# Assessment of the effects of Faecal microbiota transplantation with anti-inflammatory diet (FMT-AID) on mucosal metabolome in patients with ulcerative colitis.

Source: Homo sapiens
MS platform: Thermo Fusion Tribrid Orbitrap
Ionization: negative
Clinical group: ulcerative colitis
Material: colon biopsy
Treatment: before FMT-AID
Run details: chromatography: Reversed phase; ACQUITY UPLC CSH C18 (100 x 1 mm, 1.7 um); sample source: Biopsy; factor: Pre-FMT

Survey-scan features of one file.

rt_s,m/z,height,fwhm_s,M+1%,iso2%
715,502.8596,1.8e4,27,-,-
715,155.0016,1.7e4,60,-,-
715,100.9223,1.6e4,27,-,-
715,115.9068,1.6e4,27,-,-
715,288.9367,1.5e4,30,-,-
715,434.8720,1.5e4,30,-,-
715,455.1425,1.4e4,23,-,-
715,68.9955,1.4e4,121,-,-
715,117.9362,1.2e4,34,-,-
715,196.9219,1.2e4,39,-,-
715,257.9191,1.2e4,52,-,-
715,447.1435,9.4e3,9,-,-
717,117.9189,7.1e4,48,-,-
717,190.8908,4.8e4,12,-,-
717,226.9660,2.2e4,52,-,-
717,130.9283,1.8e4,71,-,-
717,172.9579,1.7e4,18,-,-
717,159.9468,1.6e4,37,-,-
717,130.9410,1.4e4,34,-,-
717,112.9875,1.4e4,28,-,-
717,308.9071,9.3e3,16,-,-
719,198.9227,1.0e5,12,-,-
719,136.8720,9.5e4,12,-,-
719,178.8650,9.4e4,14,-,-
719,154.9327,7.8e4,12,-,-
719,102.9318,7.1e4,46,-,-
719,200.9196,6.1e4,12,-,-
719,266.9102,5.8e4,12,-,-
719,156.9296,4.8e4,12,-,-
719,188.8938,4.4e4,12,-,-
719,202.9184,4.0e4,12,-,-
719,110.9428,3.8e4,12,-,-
719,260.9023,3.6e4,43,-,-
719,268.9071,3.4e4,14,-,-
719,328.8807,3.3e4,11,-,-
719,158.9284,3.3e4,12,-,-
719,144.9039,3.3e4,12,-,-
719,146.9008,3.0e4,11,-,-
719,365.1405,2.7e4,34,-,-
719,138.8708,2.7e4,12,-,-
719,334.8977,2.6e4,12,-,-
719,256.8814,2.6e4,12,-,-
719,91.0128,2.5e4,11,-,-
719,194.9058,2.4e4,64,-,-
719,258.8785,2.2e4,11,-,-
719,112.9398,2.2e4,14,-,-
719,270.9059,2.2e4,12,-,-
719,336.8946,1.8e4,9,-,-
719,330.8776,1.7e4,9,-,-
719,192.8898,1.7e4,9,-,-
719,606.2746,1.7e4,32,-,-
719,218.9635,1.6e4,18,-,-
719,100.9446,1.5e4,59,-,-
719,156.9964,1.5e4,52,-,-
719,396.8682,1.5e4,7,-,-
719,414.8899,1.4e4,28,-,-
719,332.8765,1.2e4,12,-,-
721,98.9390,1.1e5,46,-,-
721,180.8620,1.1e5,12,-,-
721,134.8751,7.7e4,14,-,-
721,440.8891,7.2e4,39,-,-
721,154.9741,5.9e4,36,-,-
721,133.9234,5.8e4,43,-,-
721,328.9039,4.1e4,36,-,-
721,182.8589,3.7e4,14,-,-
721,204.9812,3.6e4,39,-,-
721,166.9941,3.3e4,27,-,-
721,145.9235,3.3e4,78,-,-
721,381.0288,2.8e4,28,-,-
721,449.0550,2.8e4,21,-,-
721,138.8690,2.8e4,14,-,-
721,182.8608,2.6e4,12,-,-
721,396.8912,2.5e4,30,-,-
721,184.8579,2.4e4,12,-,-
721,136.8944,2.0e4,43,-,-
721,402.8852,2.0e4,11,-,-
721,140.8678,1.6e4,12,-,-
721,330.8993,1.6e4,41,-,-
721,134.9217,1.5e4,41,-,-
721,115.9236,1.4e4,32,-,-
721,404.8821,1.3e4,9,-,-
721,326.8659,1.2e4,9,-,-
721,318.8519,1.2e4,7,-,-
721,324.8689,1.1e4,12,-,-
721,250.8877,9.8e3,28,-,-
721,278.8750,9.6e3,16,-,-
722,168.8362,1.2e5,18,-,-
722,172.8302,9.8e4,14,10,39
722,172.8319,3.6e4,18,-,-
722,315.1274,2.7e4,20,-,-
722,458.8616,2.3e4,30,-,-
722,262.9119,2.2e4,50,-,-
722,287.6119,2.2e4,25,-,-
722,328.8896,1.9e4,39,-,-
722,100.9258,1.9e4,60,-,-
722,172.9914,1.5e4,39,-,-
722,182.9000,1.5e4,66,-,-
722,216.9766,1.4e4,27,-,-
722,224.0619,1.3e4,16,-,-
722,176.8260,1.2e4,14,-,-
722,246.5768,1.2e4,21,-,-
722,392.8699,1.1e4,34,-,-
722,126.9791,1.1e4,25,-,-
722,213.9639,9.5e3,16,-,-
722,264.9346,9.3e3,18,-,-
722,256.9917,8.9e3,14,-,-
722,124.8944,8.8e3,16,-,-
722,456.8623,8.4e3,28,-,-
724,244.9716,6.0e4,21,-,-
724,294.9538,2.8e4,25,-,-
724,576.8640,2.4e4,36,-,-
724,218.9724,1.5e4,20,-,-
724,308.9697,1.4e4,9,-,-
724,334.9690,1.3e4,7,-,-
724,349.0025,1.2e4,14,-,-
724,453.2864,9.2e3,16,-,-
724,162.9339,8.1e3,25,-,-
726,446.9060,5.9e4,46,-,-
726,192.9934,5.6e4,28,-,-
726,198.9316,5.4e4,37,-,-
726,514.8935,3.4e4,41,-,-
726,204.9566,2.3e4,36,-,-
726,238.0776,1.8e4,27,-,-
726,100.9356,1.8e4,23,-,-
726,570.8472,1.4e4,32,-,-
726,115.9343,1.4e4,46,-,-
726,526.8490,1.4e4,27,-,-
726,362.8728,1.3e4,50,-,-
726,323.1248,1.3e4,18,-,-
726,202.9610,1.2e4,36,-,-
726,311.9346,1.2e4,43,-,-
726,116.9144,1.1e4,25,-,-
726,396.8772,9.7e3,27,-,-
726,482.8774,9.7e3,27,-,-
726,638.8344,9.7e3,9,-,-
728,246.0750,5.1e4,28,-,-
728,231.0516,4.7e4,25,-,-
728,508.8765,4.1e4,37,-,-
728,270.9709,3.6e4,25,-,-
728,91.0131,3.5e4,28,-,-
728,185.0383,3.5e4,30,-,-
728,259.9338,2.1e4,44,-,-
728,294.8854,1.5e4,73,-,-
728,266.9192,1.5e4,30,-,-
728,130.9475,1.3e4,16,-,-
728,208.9215,1.1e4,25,-,-
728,246.0625,1.1e4,16,-,-
728,169.0142,9.9e3,21,-,-
728,464.8786,9.6e3,18,-,-
728,240.0751,9.4e3,20,-,-
728,572.8523,7.6e3,25,-,-
729,230.9559,8.3e4,50,-,-
729,300.9023,4.5e4,73,-,-
729,233.0573,2.3e4,25,-,-
729,320.9533,1.8e4,23,-,-
729,130.9605,1.5e4,36,-,-
729,582.8812,1.4e4,39,-,-
729,248.0725,1.4e4,23,-,-
729,644.8515,1.4e4,34,-,-
729,253.9188,1.4e4,48,-,-
729,236.0256,1.3e4,28,-,-
729,327.9213,1.3e4,34,-,-
729,334.9065,1.2e4,14,-,-
729,252.0387,1.1e4,18,-,-
729,164.9985,1.1e4,21,-,-
729,181.9766,1.1e4,14,-,-
729,184.9503,9.0e3,25,-,-
729,254.0726,8.9e3,18,-,-
729,520.9104,8.8e3,9,-,-
731,242.9759,3.1e4,28,-,-
731,150.9828,2.1e4,50,-,-
731,284.8778,1.8e4,27,-,-
731,374.9067,1.5e4,48,-,-
731,247.0647,1.3e4,23,-,-
731,504.8647,1.3e4,39,-,-
731,116.9422,1.3e4,57,-,-
731,370.8868,1.1e4,52,-,-
731,282.0291,9.5e3,25,-,-
731,395.9088,9.5e3,20,-,-
731,157.0869,9.3e3,30,-,-
731,314.0553,8.7e3,27,-,-
731,373.9049,8.7e3,14,-,-
731,130.9572,7.2e3,25,-,-
733,256.9552,6.3e4,52,-,-
733,266.0362,5.5e4,27,24,-
733,91.0132,3.7e4,16,-,-
733,384.9355,3.2e4,39,-,-
733,207.9676,2.0e4,43,-,-
733,266.0180,1.8e4,23,-,-
733,251.0309,1.8e4,21,-,-
733,436.8772,1.7e4,50,-,-
733,302.8993,1.5e4,80,-,-
733,262.0700,1.2e4,28,-,-
733,195.9533,1.1e4,37,-,-
733,115.9186,9.9e3,12,-,-
733,318.8752,9.4e3,30,-,-
735,215.9218,9.5e4,30,-,-
735,202.9970,7.9e4,28,17,-
735,267.0440,7.3e4,30,23,-
735,368.8898,3.3e4,55,-,-
